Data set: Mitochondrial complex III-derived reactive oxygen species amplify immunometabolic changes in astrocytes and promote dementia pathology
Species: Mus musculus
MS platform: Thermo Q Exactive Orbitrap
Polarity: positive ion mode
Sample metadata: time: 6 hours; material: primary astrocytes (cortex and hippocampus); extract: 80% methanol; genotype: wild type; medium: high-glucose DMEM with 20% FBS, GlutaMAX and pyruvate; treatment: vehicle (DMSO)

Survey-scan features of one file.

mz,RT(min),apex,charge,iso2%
99.055,10.29,9.9e4,-,-
248.112,10.29,6.3e4,-,-
171.095,10.29,5.8e4,-,-
159.076,10.29,5.8e4,-,-
166.107,10.29,5.6e4,-,-
141.066,10.29,5.3e4,-,-
133.105,10.29,4.7e4,-,-
89.060,10.29,4.5e4,-,-
129.102,10.29,4.4e4,-,-
366.030,10.31,4.5e5,-,-
365.105,10.31,2.4e5,1,-
298.037,10.31,2.2e5,-,-
475.050,10.31,1.9e5,-,-
307.025,10.31,1.7e5,-,-
810.598,10.31,1.3e5,-,-
267.049,10.31,1.0e5,-,-
367.164,10.31,1.0e5,-,-
278.124,10.31,8.7e4,-,-
148.097,10.31,7.2e4,-,-
120.080,10.31,7.2e4,-,-
808.582,10.31,7.0e4,-,-
136.075,10.31,6.7e4,-,-
142.086,10.31,6.6e4,-,-
110.030,10.31,6.4e4,-,-
90.091,10.31,6.4e4,-,-
388.012,10.31,5.8e4,-,-
128.107,10.31,5.7e4,-,-
246.181,10.31,5.5e4,-,-
126.066,10.31,5.4e4,-,-
137.082,10.31,5.4e4,-,-
138.055,10.31,5.1e4,-,-
82.048,10.31,5.0e4,-,-
140.107,10.31,4.8e4,-,-
112.050,10.31,4.4e4,-,-
304.100,10.33,5.3e5,-,-
185.032,10.33,5.1e5,1,-
278.065,10.33,4.1e5,-,-
230.186,10.33,3.4e5,-,-
72.081,10.33,2.1e5,-,-
491.044,10.33,2.0e5,-,-
